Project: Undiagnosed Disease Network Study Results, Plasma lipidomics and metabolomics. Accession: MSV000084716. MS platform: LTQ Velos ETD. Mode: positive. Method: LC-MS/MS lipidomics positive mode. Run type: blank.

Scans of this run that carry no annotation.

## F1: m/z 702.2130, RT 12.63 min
445.0453	1.000
429.0285	0.791
685.4473	0.698
666.8806	0.685
371.0789	0.571
684.4335	0.438
355.0631	0.263
297.1167	0.217
222.9204	0.210
665.5161	0.152
503.3460	0.149
683.4698	0.130
616.8638	0.127
643.9161	0.097
566.0991	0.089
642.7446	0.080
314.8751	0.076
641.5280	0.075

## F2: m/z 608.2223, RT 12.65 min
591.3931	1.000
590.5040	0.583
589.6389	0.309
523.3563	0.173
371.1318	0.158
548.2692	0.144
552.3295	0.141
522.6118	0.126
309.2791	0.104
550.3253	0.093
600.3734	0.091
545.2045	0.090
572.5224	0.088
599.5032	0.082
551.2580	0.076
563.7731	0.074
520.3590	0.069
524.0993	0.062

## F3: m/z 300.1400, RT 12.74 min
283.1029	1.000
282.1973	0.767
167.9994	0.251
264.2719	0.111
114.0338	0.102
254.0930	0.093
284.2703	0.093
232.0472	0.091
199.1790	0.063
122.8541	0.062
259.0475	0.061
181.0887	0.060
157.1542	0.056
227.1884	0.051
239.9525	0.040
271.1192	0.036
166.1711	0.034
101.0747	0.033

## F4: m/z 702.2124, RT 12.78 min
445.0319	1.000
370.9870	0.908
429.0139	0.777
666.8658	0.727
685.5018	0.690
684.4715	0.501
354.9989	0.419
503.2859	0.290
683.6859	0.219
223.0238	0.205
297.0316	0.197
616.9072	0.176
642.7942	0.136
565.8704	0.104
519.0782	0.101
641.8430	0.100
566.9500	0.096
651.0328	0.076

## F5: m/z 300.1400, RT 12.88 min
283.1780	1.000
282.2387	0.202
264.3241	0.196
225.8123	0.175
168.0538	0.164
163.0989	0.131
196.1945	0.116
253.2422	0.115
244.0690	0.110
187.0432	0.110
211.1424	0.086
127.0969	0.081
199.0934	0.072
227.8546	0.069
152.1252	0.068
265.3008	0.063
154.0547	0.061
80.9582	0.053

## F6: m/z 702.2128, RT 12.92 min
445.0605	1.000
685.5195	0.814
429.1530	0.602
371.0766	0.524
667.0369	0.512
684.6102	0.417
503.3671	0.285
355.1210	0.222
683.5897	0.185
223.0647	0.157
617.1356	0.155
651.1314	0.147
642.3934	0.141
641.5284	0.131
665.9048	0.110
297.0278	0.105
519.2523	0.092
281.1838	0.089

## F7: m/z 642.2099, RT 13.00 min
355.0699	1.000
237.0790	0.512
281.0508	0.254
285.0097	0.227
223.0638	0.182
299.0605	0.132
341.0207	0.127
266.9983	0.118
359.0266	0.097
429.0928	0.067
149.0442	0.063
276.1079	0.060
406.1184	0.053
260.0837	0.052
325.0402	0.051
621.2123	0.051
324.1209	0.051
304.2099	0.050

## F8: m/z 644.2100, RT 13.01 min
595.0859	1.000
373.0369	0.420
356.9752	0.372
594.4724	0.314
447.0938	0.271
355.0642	0.245
370.9850	0.223
372.0001	0.166
609.0889	0.164
356.0565	0.141
223.1550	0.104
578.8677	0.096
446.1138	0.093
445.1374	0.084
225.0248	0.066
224.0986	0.044
430.9047	0.028
207.2057	0.024

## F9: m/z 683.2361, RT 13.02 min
665.5790	1.000
597.9690	0.625
357.1685	0.345
547.2071	0.344
371.1705	0.321
595.1503	0.293
666.5532	0.281
598.7714	0.222
353.3270	0.206
439.2019	0.204
238.1632	0.202
410.3074	0.185
647.1051	0.185
647.9150	0.184
461.0625	0.179
519.1968	0.178
295.2241	0.165
455.3426	0.161

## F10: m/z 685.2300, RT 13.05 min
668.5028	1.000
667.4573	0.233
570.5606	0.213
600.0314	0.209
666.6793	0.200
356.1016	0.162
549.1201	0.125
327.1500	0.119
430.1720	0.117
625.4557	0.108
439.3214	0.104
655.4172	0.097
237.1095	0.085
381.0529	0.083
641.4012	0.077
513.5384	0.073
369.1926	0.070
634.5236	0.069

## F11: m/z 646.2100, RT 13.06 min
597.1421	1.000
373.0690	0.336
449.2440	0.219
611.0963	0.217
359.1436	0.203
375.1292	0.198
357.1687	0.197
374.2318	0.194
596.2137	0.193
358.1447	0.151
629.5423	0.135
224.9990	0.106
448.4355	0.106
447.3201	0.099
561.0642	0.085
372.0986	0.066
433.1704	0.061
627.8266	0.053

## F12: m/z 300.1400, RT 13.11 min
283.2333	1.000
282.1756	0.564
254.2433	0.138
137.0430	0.131
101.0079	0.123
265.2412	0.110
166.0536	0.109
258.1547	0.109
132.0555	0.109
165.0952	0.100
240.1003	0.099
170.2138	0.097
198.2333	0.094
151.0688	0.090
280.1057	0.089
127.0162	0.078
245.1784	0.063
241.0228	0.060

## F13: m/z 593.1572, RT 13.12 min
585.0087	1.000
355.0801	0.398
575.4016	0.339
574.4904	0.304
507.9802	0.254
533.3246	0.229
371.0683	0.151
576.4995	0.128
458.9114	0.104
456.9178	0.091
535.2589	0.090
509.0343	0.080
463.2705	0.073
562.8619	0.066
473.4168	0.064
309.1904	0.062
504.9176	0.058
547.3007	0.055

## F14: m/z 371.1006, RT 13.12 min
285.0097	1.000
355.0702	0.871
266.9991	0.551
281.0518	0.085
149.0450	0.060
129.0549	0.040
339.0376	0.039
223.0930	0.035
299.0625	0.035
255.1199	0.035
133.0858	0.033
158.9640	0.033
268.2652	0.030
123.0411	0.027
111.0445	0.027
274.8929	0.024
367.8260	0.021

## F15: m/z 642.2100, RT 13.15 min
355.0688	1.000
237.0798	0.620
341.0184	0.284
285.0092	0.219
281.0507	0.214
299.0621	0.197
167.1509	0.167
223.0615	0.160
572.5628	0.159
266.9996	0.156
465.4899	0.132
312.7892	0.132
351.6764	0.132
363.6983	0.127
124.9445	0.117
511.5997	0.116
159.0575	0.113
135.8351	0.113

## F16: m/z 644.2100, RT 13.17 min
594.9108	1.000
373.0624	0.342
371.0923	0.212
447.0762	0.185
357.1215	0.165
608.9949	0.134
627.3429	0.126
372.0192	0.115
445.0821	0.104
223.0399	0.095
356.0513	0.079
626.2810	0.078
355.0084	0.074
459.3173	0.065
559.9335	0.058
224.1544	0.054
396.4321	0.043
298.0519	0.039

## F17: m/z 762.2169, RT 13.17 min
355.0705	1.000
184.0737	0.709
341.0164	0.418
299.0625	0.394
281.0502	0.376
359.0290	0.353
223.0644	0.346
285.0099	0.333
149.0455	0.331
328.8354	0.275
371.1670	0.271
677.0028	0.231
188.9908	0.182
635.3372	0.173
463.9358	0.171
221.8217	0.169
213.0336	0.145
291.1826	0.135

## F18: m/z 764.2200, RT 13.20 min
357.0647	1.000
363.7630	0.847
291.9257	0.847
466.2974	0.846
250.0226	0.790
377.3907	0.754
671.9897	0.688

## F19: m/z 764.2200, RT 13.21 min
504.9960	1.000
431.0564	0.619
502.9922	0.459
429.0056	0.328
430.1561	0.260
503.9841	0.239
727.2164	0.224
354.9278	0.217
356.9888	0.162
356.0078	0.143
444.9274	0.143
280.9863	0.140
282.0300	0.140
746.3154	0.138
747.4460	0.128
373.1069	0.123
728.6979	0.117
282.9310	0.102

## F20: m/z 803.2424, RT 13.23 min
785.4858	1.000
784.5494	0.597
413.1788	0.556
740.7758	0.320
683.5550	0.309
718.0045	0.284
673.3319	0.282
744.8141	0.278
719.0648	0.247
766.9969	0.233
742.8555	0.221
745.4222	0.189
633.4395	0.177
741.5857	0.163
743.6812	0.153
786.3081	0.148
768.5229	0.147
529.4184	0.145

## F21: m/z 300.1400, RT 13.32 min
300.1379	1.000
283.2056	0.280
282.1107	0.159
264.2545	0.156
240.1297	0.132
214.9949	0.121
254.3007	0.099
265.2186	0.096
255.2244	0.088
236.1936	0.087
106.1015	0.082
114.1182	0.081
221.2177	0.081
168.1063	0.072
122.9402	0.061
241.9629	0.059
165.1474	0.053
200.1396	0.051

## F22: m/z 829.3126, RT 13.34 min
744.1622	1.000
811.4877	0.853
494.0640	0.644
418.0692	0.527
492.0881	0.467
493.0509	0.459
419.0137	0.391
769.4811	0.379
745.0154	0.355
715.0063	0.344
743.3607	0.323
771.4017	0.306
447.1158	0.285
343.0720	0.269
309.2238	0.269
268.9564	0.249
812.4373	0.234
693.2501	0.229

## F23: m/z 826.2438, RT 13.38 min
490.9800	1.000
417.0657	0.469
343.0409	0.165
340.9799	0.163
371.0380	0.117
445.0384	0.115
808.7053	0.112
807.8731	0.099
766.1718	0.094
266.9417	0.092
741.0035	0.091
222.9827	0.078
415.0494	0.067
355.1524	0.062
741.8660	0.060
740.2129	0.055
324.9633	0.055
283.0444	0.054

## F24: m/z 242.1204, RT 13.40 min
224.1768	1.000
181.7982	0.790
225.1132	0.541
182.9158	0.319
196.1214	0.314
168.0699	0.161
106.0359	0.142
122.0050	0.096
136.0159	0.093
107.0952	0.093
143.9996	0.082
186.0907	0.078
171.1387	0.065
214.0775	0.060
81.0004	0.059
160.0180	0.058
206.1786	0.056
100.0334	0.054

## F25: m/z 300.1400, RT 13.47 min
283.0891	1.000
258.0474	0.218
282.1400	0.164
240.1870	0.132
291.7498	0.112
237.2151	0.109
241.0309	0.099
284.1602	0.099
210.9470	0.098
99.0042	0.084
230.1545	0.084
97.0487	0.080
254.2143	0.071
158.9433	0.069
272.2097	0.061
180.0201	0.061
259.1119	0.059
266.2135	0.058

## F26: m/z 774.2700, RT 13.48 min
429.0333	1.000
667.0570	0.626
371.1221	0.250
355.0887	0.237
445.1325	0.236
756.5421	0.226
665.9685	0.116
651.2065	0.105
757.6082	0.089
713.8740	0.077
689.1370	0.073
297.0802	0.070
593.0726	0.063
207.0325	0.058
223.0193	0.053
281.0580	0.050
341.0381	0.045
716.5025	0.041

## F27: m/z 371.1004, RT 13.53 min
285.0096	1.000
355.0699	0.866
266.9989	0.549
281.0514	0.098
299.0614	0.060
149.0448	0.056
339.0378	0.040
268.9781	0.036

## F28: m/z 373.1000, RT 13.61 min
357.0676	1.000
287.0067	0.859
268.9959	0.478
285.0096	0.220
286.0098	0.179
266.9995	0.147
283.0498	0.071
267.9975	0.070
341.0362	0.042
301.0596	0.037
187.1516	0.030
149.0442	0.030
305.6749	0.026
281.0443	0.024
237.0508	0.021
171.8533	0.020

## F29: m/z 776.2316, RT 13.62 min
355.0697	1.000
341.0175	0.373
281.0510	0.346
285.0096	0.253
223.0636	0.242
299.0614	0.235
359.0287	0.219
266.9992	0.134
149.0447	0.134
429.0887	0.108
225.0429	0.103
371.1008	0.072
415.0371	0.061
207.0324	0.038
297.0812	0.031
147.0653	0.028
221.0833	0.028

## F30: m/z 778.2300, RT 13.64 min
355.0697	1.000
357.0683	0.792
356.0699	0.483
281.0514	0.412
341.0169	0.362
343.0154	0.312
223.0636	0.285
285.0101	0.261
359.0299	0.246
299.0611	0.240
149.0445	0.238
342.0170	0.212
283.0483	0.188
266.9981	0.174
361.0253	0.152
282.0509	0.149
225.0454	0.136
431.0909	0.131

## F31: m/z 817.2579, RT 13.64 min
799.4781	1.000
800.5295	0.221
595.0189	0.206
736.7145	0.158
757.4407	0.149
681.3093	0.139
327.2475	0.131
727.5079	0.131
664.8655	0.123
311.2913	0.121
601.5901	0.113
591.2546	0.109
404.4466	0.106
231.8466	0.103
781.7669	0.102
485.1793	0.098
371.2610	0.095
264.9696	0.091

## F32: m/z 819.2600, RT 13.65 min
801.5828	1.000
800.4501	0.903
686.6139	0.631
356.9569	0.504
701.1547	0.444
541.1199	0.421
761.7738	0.331
441.2761	0.319
717.4086	0.273
556.3412	0.257
591.5190	0.246
637.9131	0.245
733.3553	0.232
471.2192	0.229
372.9883	0.227
532.1708	0.217
515.5763	0.209
485.0523	0.205

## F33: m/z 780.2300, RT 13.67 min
745.0779	1.000
506.9731	0.336
744.3167	0.301
505.0010	0.265
505.9843	0.262
373.0376	0.221
447.0624	0.179
356.9567	0.174
431.0109	0.166
449.0950	0.135
432.0117	0.134
433.0253	0.132
283.0154	0.122
448.0255	0.113
375.0665	0.099
299.0188	0.098
372.0975	0.097
357.9378	0.090

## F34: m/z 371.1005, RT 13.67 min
285.0095	1.000
355.0696	0.907
266.9988	0.596
281.0511	0.107
149.0445	0.062
299.0616	0.059
268.9777	0.040
339.0397	0.036

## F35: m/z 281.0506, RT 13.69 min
263.2077	1.000
206.9977	0.718
267.0261	0.527
265.0565	0.402
245.1702	0.240
206.1837	0.196
205.0374	0.186
246.2876	0.151
217.1295	0.132
191.1918	0.113
197.0510	0.111
238.1530	0.103
236.9562	0.097
187.0566	0.085
269.0378	0.081
209.0893	0.062
235.0449	0.058
99.0376	0.048

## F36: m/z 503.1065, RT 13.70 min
281.0510	1.000
149.0448	0.955
299.0616	0.684
415.0366	0.513
344.9763	0.310
147.0655	0.302
326.9661	0.279
221.0842	0.258
341.0175	0.215
359.0291	0.133
167.0558	0.108
239.0956	0.067
225.0450	0.024

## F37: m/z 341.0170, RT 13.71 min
324.9996	1.000
326.1436	0.367
326.9849	0.041
281.2824	0.021

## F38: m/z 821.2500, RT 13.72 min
805.0512	1.000
375.9178	0.833
485.4120	0.482
543.4113	0.381
377.0242	0.331
785.6762	0.315
541.1083	0.301
513.0086	0.284
802.7966	0.273
701.5261	0.246
375.2553	0.242
635.3493	0.210
591.3326	0.196
408.2394	0.184
555.3986	0.172
494.5027	0.169
207.2157	0.164
678.1737	0.152

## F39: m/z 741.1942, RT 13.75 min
503.0651	1.000
281.0391	0.612
429.0515	0.463
519.0997	0.231
341.0542	0.212
299.0550	0.211
605.1906	0.163
647.5507	0.126
355.0494	0.125
705.3887	0.114
722.4377	0.090
455.1000	0.084
724.8402	0.080
652.6109	0.074
645.3842	0.073
593.9983	0.066
656.2260	0.054
571.4390	0.052

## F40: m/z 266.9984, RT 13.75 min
266.9990	1.000
250.9672	0.026
253.9550	0.005

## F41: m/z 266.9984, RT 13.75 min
249.1745	1.000
129.0706	0.948
176.1115	0.932
207.1131	0.812
169.1116	0.374
209.0800	0.371
248.2162	0.364
154.9964	0.357
174.1985	0.333
125.0586	0.287
225.0035	0.264
259.0503	0.262
150.9345	0.217
240.9412	0.205
239.1922	0.200
157.1934	0.198
254.0518	0.189
130.0414	0.159

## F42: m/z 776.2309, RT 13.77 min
355.0695	1.000
341.0169	0.380
281.0510	0.354
299.0614	0.252
359.0285	0.240
285.0096	0.234
223.0635	0.205
149.0447	0.136
266.9991	0.120
225.0428	0.099
429.0877	0.098
371.1012	0.078
415.0362	0.056
207.0320	0.051
147.0655	0.039
221.0841	0.034
297.0800	0.031

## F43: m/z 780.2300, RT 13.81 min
745.1287	1.000
744.4301	0.454
507.0554	0.321
505.1317	0.296
373.0719	0.246
447.0951	0.203
431.0199	0.181
433.0681	0.159
374.1445	0.159
506.1379	0.151
283.1461	0.139
375.1854	0.131
432.0882	0.125
448.0637	0.118
357.1162	0.107
743.0424	0.104
504.2230	0.101
449.0386	0.087

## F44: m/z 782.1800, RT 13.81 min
747.0442	1.000
507.1132	0.267

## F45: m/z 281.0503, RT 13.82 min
263.1575	1.000
207.0295	0.458
266.0867	0.238
205.1520	0.191
167.9906	0.129
263.8700	0.121
206.2094	0.115
146.8454	0.106
167.1839	0.073
193.0975	0.067
262.2886	0.054
220.9262	0.053
267.0029	0.050
235.1787	0.043
223.0424	0.039
154.0820	0.035
104.9939	0.033
269.9319	0.031

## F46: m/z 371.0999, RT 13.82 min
285.0095	1.000
355.0697	0.940
266.9989	0.609
281.0508	0.114
299.0617	0.060
149.0450	0.054
268.9780	0.048
339.0382	0.036
91.0576	0.028

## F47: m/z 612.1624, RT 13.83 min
355.0698	1.000
281.0511	0.805
223.0637	0.571
299.0615	0.534
225.0428	0.151
297.0824	0.108
285.0098	0.086
266.9989	0.055
207.0322	0.047
371.1014	0.020

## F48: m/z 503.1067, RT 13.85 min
281.0509	1.000
149.0447	0.976
299.0616	0.626
415.0369	0.415
344.9763	0.361
147.0655	0.295
221.0842	0.256
326.9661	0.235
341.0175	0.219
359.0279	0.125
167.0551	0.112
239.0959	0.053
494.9781	0.026
109.9184	0.023
242.1547	0.021
362.3269	0.021
491.0540	0.021
436.0876	0.021

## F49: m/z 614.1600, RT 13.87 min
357.0676	1.000
281.0511	0.652
223.0637	0.625
355.0699	0.622
283.0483	0.493
301.0591	0.404
299.0607	0.398
356.0705	0.346
225.0591	0.281
282.0516	0.271
300.0623	0.154
224.0645	0.125
297.0820	0.087
285.0093	0.083
227.0393	0.069
287.0070	0.066
207.0322	0.063
226.0427	0.048

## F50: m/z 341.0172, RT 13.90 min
325.0242	1.000
326.0148	0.582
323.2304	0.196
267.3003	0.116
299.3446	0.080
327.0344	0.055
252.2541	0.051
83.0852	0.050
256.3162	0.049
138.1007	0.043
95.0909	0.041
303.1093	0.036
245.2009	0.033
249.0900	0.031
177.1169	0.031
205.1449	0.028
271.0335	0.027
210.9346	0.026

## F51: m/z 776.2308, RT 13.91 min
355.0698	1.000
341.0171	0.371
281.0511	0.344
299.0613	0.266
223.0639	0.241
285.0097	0.238
359.0278	0.220
266.9987	0.150
149.0448	0.145
429.0894	0.093
225.0425	0.090
371.1031	0.048
415.0378	0.047
297.0831	0.035
203.8073	0.031
286.8356	0.029
369.8882	0.029
94.1173	0.027

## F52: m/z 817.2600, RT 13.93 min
800.6030	1.000
799.6030	0.916
757.0311	0.693
731.7670	0.617
729.0707	0.496
717.6047	0.420
673.8457	0.397
809.1509	0.356
732.3741	0.332
337.2843	0.330
661.4606	0.308
342.4244	0.300
733.3293	0.289
601.7513	0.281
798.9120	0.262
343.2508	0.241
535.3661	0.234
754.0149	0.229

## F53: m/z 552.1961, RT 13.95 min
355.0694	1.000
223.0638	0.403
281.0511	0.349
285.0089	0.217
299.0607	0.165
221.0834	0.130
371.1026	0.128
341.0143	0.127
359.0286	0.108
266.9971	0.102
225.0426	0.087
243.2735	0.056
291.0818	0.055
149.0444	0.054
448.7165	0.054
377.9014	0.053
271.7679	0.050

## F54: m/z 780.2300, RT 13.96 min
745.1230	1.000
507.1027	0.264
505.0707	0.244
744.2996	0.244
357.0159	0.239
373.2068	0.207
431.0944	0.175
432.0489	0.139
506.1278	0.134
299.0593	0.121
281.0347	0.110
521.0817	0.107
355.0151	0.106
447.2247	0.105
644.1947	0.101
743.2505	0.100
372.0542	0.097
433.0969	0.094

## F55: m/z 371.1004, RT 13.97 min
285.0097	1.000
355.0699	0.822
266.9989	0.514
281.0515	0.074
149.0444	0.054
299.0616	0.054
268.9785	0.040
339.0390	0.031

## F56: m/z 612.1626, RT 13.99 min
355.0700	1.000
281.0512	0.721
223.0638	0.554
299.0617	0.484
225.0430	0.155
297.0825	0.094
285.0099	0.084
207.0321	0.054
266.9992	0.051
371.1011	0.027

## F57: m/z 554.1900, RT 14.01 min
357.0679	1.000
225.0568	0.492
356.0704	0.326
282.8871	0.320
221.0841	0.261
152.1875	0.252
97.1229	0.240
159.0175	0.206

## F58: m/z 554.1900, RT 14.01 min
373.0811	1.000
447.0858	0.536
371.0473	0.338
372.0853	0.207
446.2659	0.115
445.1659	0.060
357.1475	0.058
221.1118	0.045
535.8638	0.040
536.9047	0.034
469.0850	0.026
223.1597	0.023

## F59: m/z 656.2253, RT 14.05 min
355.0699	1.000
281.0511	0.243
299.0604	0.198
285.0094	0.174
341.0183	0.156
266.9979	0.155
223.0634	0.129
221.0840	0.114
359.0265	0.094
149.0443	0.075
225.0434	0.066
400.9833	0.048
429.0843	0.043
237.1995	0.042
455.0559	0.042
278.8387	0.040
251.0956	0.039
184.9366	0.035

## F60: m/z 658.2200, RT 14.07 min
594.9910	1.000
357.0798	0.293
373.0993	0.187
355.0490	0.166
371.1407	0.154
356.0728	0.119
447.1934	0.118
372.1035	0.093
641.5044	0.071
578.9980	0.070
593.3598	0.058
445.2211	0.048
446.2179	0.038
225.0858	0.035
223.0624	0.034
640.4846	0.030
431.1405	0.023
459.3610	0.023
